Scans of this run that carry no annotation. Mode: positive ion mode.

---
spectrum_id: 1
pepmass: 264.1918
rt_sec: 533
mz_array: [90.9740, 91.0516, 99.0867, 109.1028, 113.1311, 125.0980, 129.9862, 131.0839, 137.1365, 139.0360, 147.1140, 169.0842, 169.1917, 199.9627, 201.8962, 203.0049, 203.9859, 206.0948, 207.1303, 223.0982, 225.0033, 239.8825, 247.1203, 247.1826, 247.2386, 262.1116, 262.1564, 264.1926]
intensity_array: [5.3, 8.7, 6.3, 5.2, 6.9, 5.7, 4.7, 6.9, 4.7, 4.7, 9.7, 7.4, 5.5, 5.2, 7.4, 5.5, 5.0, 5.3, 12.4, 6.1, 4.7, 5.7, 6.8, 5.2, 4.8, 9.0, 10.5, 100.0]

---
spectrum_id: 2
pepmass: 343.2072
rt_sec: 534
mz_array: [107.0893, 142.9429, 163.0782, 170.1222, 211.0906, 219.0739, 224.8860, 261.1033, 278.8696, 278.8986, 283.2510, 284.1052, 284.1298, 291.2015, 294.8817, 296.8835, 299.8375, 300.9105, 306.1009, 318.0177, 324.2513, 327.2014, 341.1239, 341.1670, 341.1965, 341.2673, 341.3011, 343.2090]
intensity_array: [10.0, 21.6, 8.4, 6.9, 9.7, 7.8, 7.2, 10.3, 9.4, 7.8, 11.9, 8.1, 9.4, 8.1, 10.0, 9.4, 8.8, 8.1, 9.1, 11.6, 10.3, 10.0, 10.9, 9.4, 10.0, 11.9, 9.1, 100.0]

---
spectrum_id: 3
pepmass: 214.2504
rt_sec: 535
mz_array: [80.9472, 93.0670, 95.0891, 101.0590, 111.1152, 115.9615, 141.0016, 145.1004, 148.9357, 149.0949, 151.1450, 151.9792, 153.1222, 157.0992, 157.9739, 158.0261, 160.0230, 161.1316, 172.9576, 172.9759, 173.9648, 177.1601, 183.9321, 195.0658, 195.1361, 195.1741, 198.0011, 214.2519]
intensity_array: [1.9, 1.8, 2.2, 3.7, 4.0, 2.1, 5.0, 2.7, 2.3, 2.2, 3.8, 2.3, 1.9, 3.1, 2.7, 6.5, 2.2, 3.8, 2.4, 2.2, 1.9, 2.7, 2.4, 2.4, 5.3, 2.2, 2.2, 100.0]

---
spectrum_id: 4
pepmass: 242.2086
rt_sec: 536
mz_array: [83.0830, 85.1020, 90.9755, 95.0840, 97.1026, 111.1164, 125.1308, 141.0889, 149.0950, 155.1062, 158.0255, 158.9618, 178.9930, 185.1540, 189.1602, 190.1656, 199.9602, 203.1073, 204.0978, 205.1947, 207.1714, 223.1324, 225.1536, 225.1846, 226.1797, 227.1593, 232.9946, 242.2086]
intensity_array: [27.5, 15.8, 14.4, 23.9, 27.9, 22.1, 12.6, 19.8, 13.5, 18.0, 20.3, 13.5, 16.7, 19.4, 56.7, 18.5, 16.7, 18.0, 14.4, 24.3, 52.2, 14.0, 17.1, 45.9, 100.0, 14.4, 19.8, 48.7]

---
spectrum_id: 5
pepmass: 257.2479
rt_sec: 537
mz_array: [67.0611, 84.0868, 99.1180, 103.0736, 113.1193, 115.0405, 130.0957, 131.1074, 131.9685, 137.1312, 184.1231, 197.0839, 201.2029, 213.1231, 214.8634, 218.0084, 219.0545, 226.1780, 227.1803, 230.9296, 237.2005, 237.2270, 239.1202, 241.1871, 242.1855, 255.0991, 255.2281, 257.2467]
intensity_array: [7.5, 8.0, 9.2, 14.7, 8.7, 8.0, 12.7, 8.5, 8.5, 12.7, 8.2, 8.2, 7.7, 7.7, 9.0, 11.9, 9.5, 70.2, 18.9, 10.7, 10.2, 7.7, 9.2, 18.2, 9.5, 8.0, 8.7, 100.0]

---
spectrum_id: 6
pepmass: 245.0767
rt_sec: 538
mz_array: [107.9646, 124.0868, 143.9964, 149.1303, 158.9373, 163.1474, 171.1201, 184.9987, 192.1335, 198.1923, 201.0338, 203.1076, 204.8894, 206.1359, 207.0001, 207.1369, 208.1674, 209.1542, 210.1665, 217.0481, 219.0393, 220.0707, 222.9195, 226.1781, 227.1828, 228.2185, 243.1343, 245.0777]
intensity_array: [2.6, 4.8, 2.1, 2.3, 1.9, 2.1, 2.8, 2.1, 2.2, 2.6, 2.1, 2.8, 2.6, 4.3, 2.3, 2.0, 4.4, 3.4, 2.1, 2.4, 3.9, 2.8, 2.2, 35.4, 3.9, 3.4, 3.9, 100.0]

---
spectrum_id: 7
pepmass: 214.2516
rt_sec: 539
mz_array: [71.0461, 83.0941, 85.1002, 87.0447, 87.1120, 93.0682, 96.0880, 109.1010, 141.0012, 142.9988, 151.1237, 156.0728, 158.0271, 161.1312, 170.9557, 172.0539, 172.9547, 173.0454, 173.0700, 174.8982, 183.1659, 186.0237, 195.0647, 196.1068, 197.1474, 198.1513, 212.1389, 214.2509]
intensity_array: [4.3, 5.5, 4.9, 3.5, 3.3, 6.9, 2.6, 2.9, 4.0, 2.8, 2.6, 2.9, 3.3, 6.1, 4.0, 3.8, 5.7, 3.1, 3.9, 2.7, 3.5, 2.8, 3.9, 2.9, 2.6, 2.6, 2.8, 100.0]

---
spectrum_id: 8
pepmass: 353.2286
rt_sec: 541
mz_array: [107.9658, 129.0520, 133.0979, 142.9490, 171.0978, 182.1947, 249.9648, 261.9057, 273.2352, 288.1094, 288.9172, 295.1919, 311.1610, 311.9861, 314.2070, 315.8686, 315.9232, 317.1596, 329.0652, 335.1734, 335.2292, 336.2447, 337.1969, 337.8792, 347.2098, 351.1708, 351.2119, 353.2267]
intensity_array: [3.9, 5.4, 4.6, 5.4, 6.0, 4.4, 3.4, 3.4, 4.6, 7.3, 3.9, 3.7, 3.9, 4.7, 4.7, 6.3, 6.8, 4.1, 5.4, 6.4, 7.1, 5.0, 4.3, 4.8, 3.9, 12.5, 9.7, 100.0]

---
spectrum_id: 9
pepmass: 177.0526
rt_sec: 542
mz_array: [81.0693, 83.0824, 84.9622, 95.0590, 98.9868, 112.9544, 128.9611, 131.0011, 133.0062, 133.0762, 135.9262, 136.1214, 136.9267, 137.9737, 140.9522, 143.0616, 149.0230, 150.0252, 152.9501, 153.9343, 158.9673, 158.9834, 160.0833, 160.8975, 160.9898, 162.0648, 167.0345, 177.0535]
intensity_array: [23.9, 40.4, 23.9, 33.0, 25.7, 30.3, 23.9, 53.2, 25.7, 43.1, 49.5, 25.7, 33.0, 45.9, 31.2, 40.4, 59.6, 56.9, 28.4, 27.5, 41.3, 31.2, 33.0, 39.5, 50.4, 24.8, 33.9, 100.0]

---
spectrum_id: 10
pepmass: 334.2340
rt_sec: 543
mz_array: [97.0350, 131.9942, 145.0640, 169.1174, 191.1551, 200.9450, 201.0697, 206.0856, 207.1126, 239.1598, 264.9434, 273.1455, 291.0155, 292.9215, 293.1390, 295.2193, 296.2246, 298.8337, 312.1912, 313.2070, 314.2384, 315.9569, 316.9327, 317.2341, 331.2068, 332.0439, 332.2094, 334.2325]
intensity_array: [6.6, 6.9, 7.6, 7.1, 7.6, 9.0, 6.6, 7.4, 6.2, 9.2, 6.2, 6.6, 9.0, 6.4, 7.3, 9.2, 7.1, 6.6, 8.2, 14.2, 7.3, 6.4, 6.7, 6.4, 6.2, 7.6, 6.9, 100.0]

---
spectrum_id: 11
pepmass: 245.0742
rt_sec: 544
mz_array: [71.0490, 94.0714, 95.0840, 115.0732, 124.0847, 153.0966, 157.0990, 161.0944, 164.9226, 167.1107, 177.0471, 184.1738, 186.0219, 188.9829, 191.1400, 202.1447, 204.1225, 209.1550, 209.1681, 226.1792, 227.0941, 227.1812, 228.1657, 228.1821, 243.1530, 243.1855, 243.2116, 245.0769]
intensity_array: [5.7, 12.4, 6.7, 10.2, 12.2, 10.2, 9.5, 6.2, 9.9, 6.0, 10.7, 6.7, 10.4, 7.0, 6.0, 8.5, 6.5, 8.2, 10.7, 60.7, 7.2, 19.7, 13.7, 8.2, 6.5, 6.0, 8.0, 100.0]

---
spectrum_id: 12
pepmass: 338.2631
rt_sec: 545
mz_array: [80.9472, 82.0261, 107.9625, 182.9086, 191.1759, 192.9403, 209.1530, 222.1223, 252.9035, 254.1429, 256.1733, 276.1794, 277.1548, 278.8944, 296.8819, 296.9228, 303.1548, 303.2773, 313.2030, 315.0695, 315.2026, 318.9345, 323.8325, 331.8617, 336.1852, 336.2476, 336.2742, 338.2647]
intensity_array: [6.4, 7.8, 6.2, 9.8, 5.9, 9.1, 9.4, 5.7, 5.7, 6.8, 5.9, 5.7, 6.9, 10.8, 6.2, 6.9, 7.5, 6.8, 11.5, 7.1, 6.6, 6.2, 5.7, 6.0, 14.2, 25.0, 5.9, 100.0]

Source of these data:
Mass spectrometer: impact
Study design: Penicillium camemberti was grown on cheese curd agar with either E. coli or Pseudomonas psychrophila to study how bacterial partners change fungal metabolites.
Method: RP UPLC C18, Bruker impact II qTOF
Run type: blank
Title: qTOF data for P. camemberti grown with E. coli or P. psychrophila
